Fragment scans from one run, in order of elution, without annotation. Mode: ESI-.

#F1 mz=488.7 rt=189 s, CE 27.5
**major (25-100%)** 408.2,244.0
**minor (0-25%)** 241.9,409.3,243.0,245.0,368.2,227.0,369.2,265.1,226.3,225.0

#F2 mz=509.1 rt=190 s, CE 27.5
**major (25-100%)** 242.0,243.9
**minor (0-25%)** 243.2,226.9,225.0,265.1,244.9,225.9,228.0,490.8,490.0,266.2,263.0,340.1,465.3

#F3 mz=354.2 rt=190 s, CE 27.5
**major (25-100%)** 326.0
**minor (0-25%)** 327.1,321.0,282.1,337.1

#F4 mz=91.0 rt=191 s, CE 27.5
**major (25-100%)** 91.0
**minor (0-25%)** 71.0,58.9,89.0

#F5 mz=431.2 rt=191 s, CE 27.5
**major (25-100%)** 351.2,319.1,349.2
**minor (0-25%)** 352.2,275.2,350.4,320.1,305.2,273.2,241.2,317.2,287.3,243.1,387.3,413.2,274.2,416.1,290.3,276.3,285.1,244.2,341.3,334.2,306.2,412.0

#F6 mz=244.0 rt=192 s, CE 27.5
**major (25-100%)** 227.0
**minor (0-25%)** 226.1,228.0,225.2,181.1,198.9,200.0,182.1,201.0,183.1,202.0,72.0

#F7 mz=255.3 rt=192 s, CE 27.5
**major (25-100%)** 211.0,237.0,255.1,240.0,212.1
**minor (0-25%)** 236.4,227.0,238.0,223.3,115.2,228.2,233.2,144.0,198.0,185.4,197.1,224.2,192.0,206.5,167.0,184.0,235.3,158.1,140.8,186.8,146.9,196.0,125.3

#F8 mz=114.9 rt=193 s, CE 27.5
**major (25-100%)** 114.9
**minor (0-25%)** 71.0,97.1

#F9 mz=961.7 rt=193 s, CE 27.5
**major (25-100%)** 940.3,939.5,882.3
**minor (0-25%)** 877.7,904.3,930.7,677.5,855.7,931.8,883.1,878.6,868.8,944.1,860.4,706.3,851.3,840.5,918.4,935.5,438.4,869.6,821.0,916.3,841.3,621.4,941.2,856.6,620.0,777.8,741.8,905.3,713.1,697.1,847.6,952.5,895.4

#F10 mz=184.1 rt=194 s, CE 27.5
**major (25-100%)** 165.0,139.1,89.0,166.1
**minor (0-25%)** 153.0,109.1,141.0,68.9,101.1,140.2,93.0,137.1,120.9,110.8,113.1,125.0,148.0,56.8,155.0,142.8,126.4,162.2,107.0,97.1,73.7,84.9,151.0,166.8,72.7,94.0,132.6,151.9,142.0,107.9,124.0

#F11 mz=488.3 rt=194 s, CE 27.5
**major (25-100%)** 408.2
**minor (0-25%)** 409.3,406.2,376.1,470.1,377.3,471.2,368.2,469.1,374.1

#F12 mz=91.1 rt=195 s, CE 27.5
**major (25-100%)** 90.9
**minor (0-25%)** 70.9,58.9,88.9

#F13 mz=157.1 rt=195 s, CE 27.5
**major (25-100%)** 157.1
**minor (0-25%)** 138.9,113.0,95.1,112.3,129.1,71.0,127.1,94.1,126.0,98.9,113.9,101.9

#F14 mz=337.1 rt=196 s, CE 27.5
**major (25-100%)** 293.1
**minor (0-25%)** 294.1,291.6

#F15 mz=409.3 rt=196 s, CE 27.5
**major (25-100%)** 329.3
**minor (0-25%)** 330.3,391.2,364.3

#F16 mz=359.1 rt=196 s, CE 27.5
**major (25-100%)** 315.0
**minor (0-25%)** 316.0,313.0,341.3,287.2,340.6

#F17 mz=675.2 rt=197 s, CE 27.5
**major (25-100%)** 337.1,293.1
**minor (0-25%)** 338.1,277.1,294.1,278.2,586.9

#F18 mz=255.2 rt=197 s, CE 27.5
**major (25-100%)** 236.9,211.1,237.8,255.2,212.1,240.2,209.4
**minor (0-25%)** 180.0,226.3,189.4,192.3,161.2,197.2,159.0,241.2,134.0,153.0,213.2,223.2,129.1,183.0,228.1,201.9,196.3,215.5,166.9,184.0,160.1,74.1,136.7,207.9,248.9,227.1,89.1,222.0,173.1

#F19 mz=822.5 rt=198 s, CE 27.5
**major (25-100%)** 808.0,801.6,807.4
**minor (0-25%)** 802.5,808.9,796.6,777.4,804.1,805.5,791.0,810.0,762.0,793.0,799.8,723.6,660.5,457.2,789.2,701.3,786.3,715.4,763.2,785.1,799.1,775.9,790.1,362.4,803.2,748.6,599.5,772.3,711.3,704.8,483.0,712.0,628.0

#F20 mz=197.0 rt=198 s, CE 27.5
**major (25-100%)** 124.9
**minor (0-25%)** 164.9,180.9,153.0,179.0,154.1,152.0,169.1,197.2,126.0

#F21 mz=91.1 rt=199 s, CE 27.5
**major (25-100%)** 90.9
**minor (0-25%)** 71.0,59.0,88.9

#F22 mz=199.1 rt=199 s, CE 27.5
**major (25-100%)** 180.9,127.0,199.2
**minor (0-25%)** 155.0,126.2,183.0,167.0,136.9,165.9,182.1,179.8,169.2,153.9,110.9,125.2,162.1,128.2,164.5,157.2,107.1,155.9,173.0,99.0,139.2,142.9,73.1,173.9

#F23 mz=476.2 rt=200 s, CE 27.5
**major (25-100%)** 281.0
**minor (0-25%)** 194.0,282.1,458.1,432.1,253.1

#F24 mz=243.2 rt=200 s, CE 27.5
**major (25-100%)** 225.1,200.0,199.1
**minor (0-25%)** 183.0,226.2,181.2,226.9,130.9,74.0,168.1,201.0,182.1,223.2,198.0,212.3,128.1,87.1,179.1,184.1,229.5,127.1

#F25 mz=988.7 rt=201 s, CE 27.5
**major (25-100%)** 966.2,967.2
**minor (0-25%)** 957.4,958.3,970.0,761.4,944.3,935.4,922.5,973.5,959.2,970.8,971.5,951.2,950.1

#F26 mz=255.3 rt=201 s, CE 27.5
**major (25-100%)** 211.1,255.3,236.9,212.1
**minor (0-25%)** 227.2,195.0,196.2,240.0,198.3,236.1,210.1,192.9,238.1,225.1,226.0,137.2,223.9,167.3,179.3,162.1,213.1,246.6,157.2,148.1,233.7,88.0,74.2,190.3,227.9,140.3,131.2,120.8,194.1,239.1,183.0,123.1

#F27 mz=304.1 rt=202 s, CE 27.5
**major (25-100%)** 260.1
**minor (0-25%)** 226.2,99.0,184.0,173.0

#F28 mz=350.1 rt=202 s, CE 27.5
**major (25-100%)** 263.1
**minor (0-25%)** 245.1,211.2,332.2,331.3

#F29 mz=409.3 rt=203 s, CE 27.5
**major (25-100%)** 329.3
**minor (0-25%)** 330.3,364.3,391.3,365.1,390.2,208.1

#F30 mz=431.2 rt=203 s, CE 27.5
**major (25-100%)** 349.1,319.2,351.2,305.2
**minor (0-25%)** 350.2,273.1,275.2,320.2,352.2,241.1,306.2,317.1,290.2,412.3,355.3,274.1,276.3,243.2,318.1,386.3,387.2,165.0,287.1,413.3,334.3,291.3,242.1,416.1,336.1,262.0,285.2,368.5,401.1,419.2

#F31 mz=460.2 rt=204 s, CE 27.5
**major (25-100%)** 281.0
**minor (0-25%)** 282.1,137.0

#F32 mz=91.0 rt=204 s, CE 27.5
**major (25-100%)** 90.9
**minor (0-25%)** 70.9,59.0,89.0

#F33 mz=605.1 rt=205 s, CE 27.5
**major (25-100%)** 414.1
**minor (0-25%)** 412.2,588.2,397.2,395.2,396.5

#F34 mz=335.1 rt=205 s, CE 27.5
**major (25-100%)** 97.0
**minor (0-25%)** 291.2,205.2,294.9,318.2,317.3,292.1,290.3,185.0,307.2,275.5,316.1,261.0,249.1,259.1,98.1,206.2,293.0,200.1,219.2,196.3,245.4,237.2

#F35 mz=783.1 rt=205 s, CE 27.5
**major (25-100%)** 774.2
**minor (0-25%)** 775.0,764.9,765.6,719.3,720.5,648.2,721.5,690.5,641.2,724.6

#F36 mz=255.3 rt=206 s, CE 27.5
**major (25-100%)** 237.0,193.1
**minor (0-25%)** 255.4,211.3,194.1,238.0,154.0,209.8,189.0,167.1,223.2,179.0,85.0,207.2,212.4,181.2,195.1,240.2,99.1

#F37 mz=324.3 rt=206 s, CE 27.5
**major (25-100%)** 205.2,306.2,262.1,249.1,280.2
**minor (0-25%)** 307.1,206.1,263.3,305.2,279.1,267.2,281.3,250.1,282.9,295.0,297.2,167.0,284.2,187.1,292.1,244.1,288.3,293.0,296.2,253.0,154.8

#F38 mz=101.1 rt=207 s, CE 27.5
**major (25-100%)** 101.0
**minor (0-25%)** 56.8

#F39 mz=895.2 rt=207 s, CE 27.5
**major (25-100%)** 880.1,865.2,871.1
**minor (0-25%)** 856.1,872.1,849.9,850.5,866.1,877.2,881.0,841.2,862.3,851.1,856.9,787.3,783.2,834.8,833.8,878.0,773.9,835.7,863.0,842.0,876.5,847.7,796.3

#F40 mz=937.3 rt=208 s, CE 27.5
**major (25-100%)** 906.0
**minor (0-25%)** 913.5,914.4,919.7,918.6,920.6,917.9

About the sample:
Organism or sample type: Rattus norvegicus
MS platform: Thermo Q Exactive Orbitrap
Material: brain tissue
Method: negative mode, reversed phase C18-PFP
Sample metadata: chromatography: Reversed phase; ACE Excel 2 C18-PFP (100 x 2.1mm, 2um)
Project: Cocaine administration and withdrawal
